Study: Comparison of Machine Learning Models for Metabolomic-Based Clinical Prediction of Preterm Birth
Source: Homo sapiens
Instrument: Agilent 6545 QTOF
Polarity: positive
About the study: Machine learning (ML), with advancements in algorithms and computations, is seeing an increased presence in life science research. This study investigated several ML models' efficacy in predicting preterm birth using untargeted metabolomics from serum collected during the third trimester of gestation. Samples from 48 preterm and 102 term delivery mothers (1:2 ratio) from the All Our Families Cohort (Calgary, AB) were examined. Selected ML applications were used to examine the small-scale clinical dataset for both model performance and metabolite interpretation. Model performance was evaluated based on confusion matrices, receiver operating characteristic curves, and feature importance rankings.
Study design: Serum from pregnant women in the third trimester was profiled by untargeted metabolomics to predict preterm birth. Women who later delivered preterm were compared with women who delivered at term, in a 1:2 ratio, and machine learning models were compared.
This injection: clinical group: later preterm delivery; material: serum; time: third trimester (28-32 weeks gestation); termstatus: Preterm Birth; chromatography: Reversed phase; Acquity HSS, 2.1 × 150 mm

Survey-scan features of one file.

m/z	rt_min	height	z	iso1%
102.091	0.99	6.8e2	-	-
389.177	0.99	5.8e2	-	-
226.117	0.99	5.8e2	-	-
168.076	0.99	4.8e2	-	-
147.076	1.00	1.9e3	-	-
160.097	1.00	1.6e3	-	-
213.123	1.00	1.5e3	-	-
230.063	1.00	7.6e2	-	-
176.102	1.00	6.5e2	-	-
136.075	1.00	5.7e2	-	-
311.195	1.00	5.3e2	-	-
210.112	1.00	4.7e2	-	-
172.040	1.00	6.9e2	-	-
299.195	1.00	6.6e2	-	-
245.099	1.00	5.1e2	-	-
299.145	1.00	4.9e2	-	-
182.081	1.01	2.1e3	-	-
262.127	1.01	1.2e3	-	-
238.079	1.01	5.3e2	-	-
129.065	1.01	5.2e2	-	-
187.108	1.01	5.2e2	-	-
261.093	1.02	6.0e2	-	-
167.089	1.02	5.5e2	-	-
199.111	1.02	3.5e3	-	-
188.128	1.02	1.3e3	-	-
232.117	1.02	9.5e2	-	-
152.069	1.02	7.6e2	-	-
133.031	1.02	6.9e2	-	-
184.107	1.02	6.8e2	-	-
247.078	1.02	5.9e2	-	-
245.073	1.02	5.2e2	-	-
202.082	1.02	5.1e2	-	-
240.083	1.03	2.2e3	1	14
231.083	1.03	1.6e3	-	-
159.027	1.03	8.8e2	-	-
173.042	1.03	8.8e2	-	-
242.100	1.03	8.0e2	-	-
249.106	1.03	5.8e2	-	-
205.049	1.03	5.8e2	-	-
187.058	1.03	2.6e3	-	-
260.113	1.03	2.2e3	-	-
169.035	1.03	2.0e3	-	-
172.096	1.03	1.1e3	-	-
175.111	1.03	1.1e3	-	-
204.123	1.03	1.0e3	-	-
200.089	1.03	8.6e2	-	-
70.065	1.03	7.1e2	-	-
244.078	1.03	6.9e2	-	-
174.113	1.03	6.5e2	-	-
212.089	1.03	5.6e2	-	-
152.031	1.03	5.5e2	-	-
209.090	1.03	5.3e2	-	-
72.081	1.04	3.4e3	-	-
216.097	1.04	2.1e3	1	17
190.107	1.04	1.3e3	-	-
156.063	1.04	1.3e3	-	-
223.082	1.04	1.2e3	-	-
219.083	1.04	1.2e3	-	-
222.096	1.04	6.7e2	-	-
140.031	1.04	6.1e2	-	-
210.073	1.04	5.2e2	-	-
150.058	1.04	3.0e3	-	-
192.086	1.04	2.2e3	-	-
126.055	1.04	1.5e3	-	-
198.074	1.04	1.5e3	-	-
134.081	1.04	6.7e2	-	-
206.102	1.04	5.3e2	-	-
108.044	1.04	5.2e2	-	-
146.081	1.04	5.1e2	-	-
220.117	1.05	2.4e3	-	-
289.088	1.05	1.8e3	-	-
128.070	1.05	8.0e2	-	-
90.054	1.05	7.9e2	-	-
134.026	1.05	5.4e2	-	-
162.076	1.05	4.9e2	-	-
234.097	1.05	5.0e2	-	-
158.043	1.05	4.8e2	-	-
127.047	1.06	2.0e3	-	-
202.108	1.06	1.5e3	-	-
217.120	1.06	8.6e2	-	-
324.127	1.06	6.8e2	-	-
228.084	1.07	8.5e2	-	-
104.070	1.07	5.3e2	-	-
184.058	1.07	5.8e2	-	-
175.047	1.09	9.1e2	-	-
294.153	1.09	7.3e2	-	-
205.067	1.10	9.3e2	-	-
159.062	1.10	4.7e2	-	-
86.096	1.11	1.7e3	-	-
224.936	1.13	5.7e2	-	-
154.047	1.13	1.8e3	-	-
100.075	1.13	6.5e2	-	-
215.052	1.14	1.1e3	-	-
238.013	1.15	1.4e3	-	-
114.024	1.15	1.2e3	-	-
153.065	1.15	1.0e3	-	-
98.984	1.16	1.0e3	-	-
223.048	1.16	1.0e3	-	-
202.059	1.16	6.3e2	-	-
120.014	1.16	5.2e2	-	-
112.530	1.16	2.6e3	-	-
156.036	1.16	1.6e3	-	-
131.929	1.16	1.4e3	-	-
182.950	1.16	8.2e2	-	-
81.009	1.16	8.1e2	-	-
94.017	1.16	6.0e2	-	-
194.556	1.17	5.3e2	-	-
209.060	1.18	1.5e3	-	-
94.504	1.18	1.3e3	-	-
103.022	1.18	2.2e3	-	-
104.039	1.18	1.0e3	-	-
172.956	1.19	6.9e2	-	-
112.990	1.19	9.6e2	-	-
158.049	1.19	8.9e2	-	-
85.498	1.21	6.0e2	-	-
311.066	1.21	4.9e2	-	-
192.979	1.21	2.6e3	-	-
188.000	1.21	9.6e2	-	-
192.056	1.21	5.4e2	-	-
269.053	1.22	3.1e3	-	-
136.048	1.22	9.5e2	-	-
86.517	1.23	1.7e3	-	-
193.997	1.23	1.3e3	-	-
132.987	1.23	1.2e3	-	-
158.962	1.23	1.1e3	-	-
132.003	1.23	1.3e3	-	-
286.044	1.23	9.0e2	-	-
191.971	1.23	6.2e2	-	-
147.030	1.23	5.6e2	-	-
270.107	1.24	1.5e3	-	-
154.084	1.24	1.0e3	-	-
128.951	1.24	6.1e2	-	-
156.063	1.24	1.7e3	-	-
313.079	1.24	1.1e3	-	-
196.041	1.24	9.4e2	-	-
221.032	1.25	3.3e3	-	-
208.068	1.25	1.6e3	-	-
140.031	1.25	7.7e2	-	-
324.127	1.25	6.9e2	-	-
235.997	1.25	6.4e2	-	-
162.049	1.25	5.9e2	-	-
207.044	1.25	4.9e2	-	-
219.083	1.25	2.2e3	-	-
173.042	1.25	1.9e3	-	-
230.064	1.25	1.6e3	-	-
158.117	1.25	1.4e3	-	-
299.028	1.25	1.2e3	-	-
267.058	1.25	1.1e3	-	-
337.146	1.25	9.1e2	-	-
209.089	1.25	7.7e2	-	-
167.089	1.25	7.5e2	-	-
211.068	1.25	6.6e2	-	-
205.029	1.25	6.2e2	-	-
249.093	1.25	6.2e2	-	-
332.127	1.25	6.0e2	-	-
282.118	1.25	5.9e2	-	-
292.137	1.25	5.6e2	-	-
149.010	1.25	5.4e2	-	-
185.041	1.25	5.1e2	-	-
251.042	1.25	4.8e2	-	-
302.120	1.26	3.3e3	1	17
156.076	1.26	2.8e3	-	-
176.091	1.26	2.3e3	-	-
318.078	1.26	2.0e3	-	-
299.195	1.26	2.0e3	1	20
312.110	1.26	1.9e3	-	-
174.150	1.26	1.7e3	-	-
234.097	1.26	1.6e3	-	-
216.122	1.26	1.5e3	-	-
219.099	1.26	1.4e3	-	-
203.138	1.26	1.3e3	-	-
305.083	1.26	1.3e3	-	-
172.040	1.26	1.3e3	-	-
156.101	1.26	1.3e3	-	-
227.102	1.26	1.3e3	-	-
284.169	1.26	1.2e3	-	-
293.169	1.26	1.2e3	-	-
263.109	1.26	1.1e3	-	-
219.017	1.26	1.0e3	-	-
246.097	1.26	9.9e2	-	-
147.075	1.26	9.8e2	-	-
386.200	1.26	9.6e2	-	-
190.053	1.26	9.3e2	-	-
113.031	1.26	9.2e2	-	-
206.102	1.26	8.1e2	-	-
323.194	1.26	8.0e2	-	-
146.092	1.26	8.0e2	-	-
201.123	1.26	8.0e2	-	-
126.065	1.26	7.8e2	-	-
162.076	1.26	7.8e2	-	-
217.126	1.26	7.4e2	-	-
174.076	1.26	7.3e2	-	-
197.090	1.26	7.1e2	-	-
254.121	1.26	7.1e2	-	-
288.146	1.26	6.9e2	-	-
146.081	1.26	6.9e2	-	-
200.125	1.26	6.8e2	-	-
172.132	1.26	6.8e2	-	-
157.097	1.26	6.5e2	-	-
56.049	1.26	6.5e2	-	-
228.047	1.26	6.0e2	-	-
277.088	1.26	5.9e2	-	-
190.143	1.26	5.9e2	-	-
130.526	1.26	5.7e2	-	-
171.112	1.26	5.6e2	-	-
286.092	1.26	5.5e2	-	-
290.086	1.26	5.4e2	-	-
143.117	1.26	5.4e2	-	-
244.042	1.26	5.1e2	-	-
102.091	1.26	5.0e2	-	-
339.138	1.26	4.8e2	-	-
232.117	1.26	3.5e3	-	-
148.096	1.26	3.4e3	-	-
95.049	1.26	3.3e3	-	-
104.052	1.26	3.1e3	-	-
186.111	1.26	2.9e3	-	-
160.107	1.26	2.7e3	-	-
208.153	1.26	2.6e3	-	-
166.085	1.26	2.4e3	-	-
204.064	1.26	2.3e3	-	-
244.126	1.26	2.2e3	-	-
172.096	1.26	2.1e3	-	-
242.100	1.26	2.0e3	-	-
144.101	1.26	2.0e3	-	-
152.031	1.26	1.9e3	-	-
318.118	1.26	1.7e3	-	-
128.070	1.26	1.7e3	-	-
204.123	1.26	1.7e3	-	-
259.128	1.26	1.7e3	-	-
200.102	1.26	1.7e3	-	-
124.075	1.26	1.5e3	-	-
143.032	1.26	1.5e3	-	-
158.082	1.26	1.4e3	-	-
273.093	1.26	1.3e3	1	26
102.055	1.26	1.3e3	-	-
114.054	1.26	1.3e3	-	-
230.112	1.26	1.2e3	-	-
315.190	1.26	1.2e3	-	-
287.649	1.26	1.1e3	-	-
381.134	1.26	1.0e3	-	-
100.075	1.26	1.0e3	-	-
248.112	1.26	1.0e3	-	-
170.091	1.26	9.8e2	-	-
89.070	1.26	9.7e2	-	-
206.138	1.26	9.7e2	-	-
210.111	1.26	9.4e2	-	-
226.106	1.26	9.2e2	-	-
224.089	1.26	9.0e2	-	-
102.127	1.26	8.9e2	-	-
184.107	1.26	8.8e2	-	-
116.106	1.26	8.8e2	-	-
228.122	1.26	8.7e2	-	-
326.122	1.26	8.3e2	-	-
139.074	1.26	7.9e2	-	-
84.044	1.26	7.8e2	-	-
234.132	1.26	7.8e2	-	-
110.070	1.26	7.6e2	-	-
103.054	1.26	7.4e2	-	-
308.132	1.26	7.3e2	-	-
176.127	1.26	7.2e2	-	-
254.099	1.26	7.2e2	-	-
224.061	1.26	7.1e2	-	-
222.132	1.26	7.0e2	-	-
170.079	1.26	6.9e2	-	-
171.148	1.26	6.9e2	-	-
250.127	1.26	6.9e2	-	-
146.117	1.26	6.9e2	-	-
357.164	1.26	6.8e2	-	-
233.981	1.26	6.7e2	-	-
112.050	1.26	6.6e2	-	-
245.063	1.26	6.6e2	-	-
366.113	1.26	6.6e2	-	-
310.144	1.26	6.5e2	-	-
309.165	1.26	6.4e2	-	-
246.133	1.26	6.4e2	-	-
233.117	1.26	6.4e2	-	-
144.065	1.26	6.3e2	-	-
405.025	1.26	5.9e2	-	-
450.194	1.26	5.5e2	-	-
328.221	1.26	5.4e2	-	-
340.148	1.26	5.4e2	-	-
297.179	1.26	5.3e2	-	-
115.049	1.26	5.2e2	-	-
128.107	1.26	5.1e2	-	-
98.096	1.26	5.0e2	-	-
258.132	1.26	4.9e2	-	-
181.049	1.26	4.9e2	-	-
204.086	1.26	4.7e2	-	-
180.101	1.27	2.1e3	-	-
153.064	1.27	1.7e3	-	-
152.068	1.27	1.7e3	-	-
261.093	1.27	1.7e3	-	-
240.083	1.27	1.5e3	-	-
214.108	1.27	1.4e3	-	-
198.112	1.27	1.4e3	-	-
247.078	1.27	1.3e3	-	-
187.107	1.27	1.3e3	-	-
305.119	1.27	1.3e3	-	-
227.138	1.27	1.1e3	1	25
153.040	1.27	1.1e3	-	-
184.058	1.27	1.0e3	-	-
231.046	1.27	1.0e3	-	-
231.143	1.27	1.0e3	-	-
110.059	1.27	9.7e2	-	-
138.090	1.27	9.0e2	-	-
230.138	1.27	8.6e2	-	-
236.112	1.27	7.9e2	-	-
245.152	1.27	6.6e2	-	-
281.184	1.27	5.4e2	-	-
238.078	1.27	5.4e2	-	-
211.107	1.27	5.3e2	-	-
261.143	1.27	5.2e2	-	-
298.181	1.27	5.2e2	-	-
155.043	1.27	5.2e2	-	-
148.042	1.27	5.2e2	-	-
256.029	1.27	5.0e2	-	-
236.998	1.28	2.0e3	-	-
316.135	1.28	1.7e3	1	23
214.122	1.28	8.3e2	-	-
269.086	1.28	7.5e2	-	-
196.096	1.28	6.6e2	-	-
269.185	1.28	6.6e2	-	-
303.029	1.28	6.0e2	-	-
111.053	1.28	5.3e2	-	-
307.184	1.28	5.2e2	-	-
282.094	1.28	5.1e2	-	-
241.154	1.28	2.3e3	1	17
245.099	1.28	2.2e3	-	-
174.991	1.28	2.2e3	-	-
233.099	1.28	1.5e3	-	-
226.045	1.28	8.3e2	-	-
110.975	1.28	7.2e2	-	-
323.028	1.28	7.2e2	-	-
247.129	1.28	5.5e2	-	-
159.063	1.29	1.9e3	-	-
365.140	1.29	1.1e3	-	-
212.089	1.29	8.1e2	-	-
240.998	1.29	6.5e2	-	-
199.076	1.29	6.3e2	-	-
275.072	1.29	5.8e2	-	-
333.045	1.29	5.6e2	-	-
124.507	1.29	5.0e2	-	-
170.012	1.29	1.1e3	-	-
162.017	1.29	8.8e2	-	-
226.068	1.29	6.6e2	-	-
174.013	1.29	5.5e2	-	-
201.072	1.30	1.4e3	-	-
268.138	1.30	5.0e2	-	-
128.986	1.30	7.3e2	-	-
123.053	1.31	1.2e3	-	-
242.138	1.31	6.8e2	-	-
111.020	1.31	6.6e2	-	-
327.190	1.31	5.7e2	-	-
264.960	1.31	5.4e2	-	-
193.973	1.32	1.3e3	-	-
234.999	1.32	1.2e3	-	-
176.066	1.32	8.0e2	-	-
244.993	1.32	2.6e3	-	-
213.036	1.34	1.8e3	-	-
176.030	1.34	1.1e3	-	-
216.051	1.34	4.8e2	-	-
357.006	1.34	8.2e2	-	-
228.084	1.35	1.5e3	-	-
337.040	1.36	1.3e3	-	-
112.530	1.36	9.3e2	-	-
244.079	1.36	6.9e2	-	-
238.012	1.36	4.8e2	-	-
259.024	1.37	7.3e2	-	-
98.983	1.39	5.0e2	-	-
85.498	1.39	4.8e2	-	-
224.127	1.40	4.8e2	-	-
137.019	1.43	8.8e2	-	-
269.053	1.44	1.4e3	-	-
172.059	1.44	1.2e3	-	-
182.985	1.44	1.1e3	-	-
188.000	1.44	8.5e2	-	-
86.517	1.45	2.1e3	-	-
88.932	1.45	9.2e2	-	-
94.504	1.45	9.1e2	-	-
117.054	1.46	8.6e2	-	-
209.060	1.46	6.3e2	-	-
163.016	1.46	5.5e2	-	-
66.004	1.47	1.6e3	-	-
175.059	1.47	7.4e2	-	-
191.971	1.47	6.3e2	-	-
154.029	1.47	3.2e3	-	-
286.044	1.48	6.1e2	-	-
90.008	1.49	5.3e2	-	-
215.088	1.51	2.5e3	-	-
154.047	1.51	3.1e3	-	-
243.083	1.52	3.4e3	1	12
261.093	1.52	2.3e3	-	-
176.029	1.52	9.5e2	-	-
249.028	1.52	8.7e2	-	-
201.030	1.52	4.9e2	-	-
162.997	1.52	7.1e2	-	-
250.104	1.55	8.4e2	-	-
232.026	1.55	4.9e2	-	-
189.007	1.55	9.2e2	-	-
262.095	1.55	9.1e2	-	-
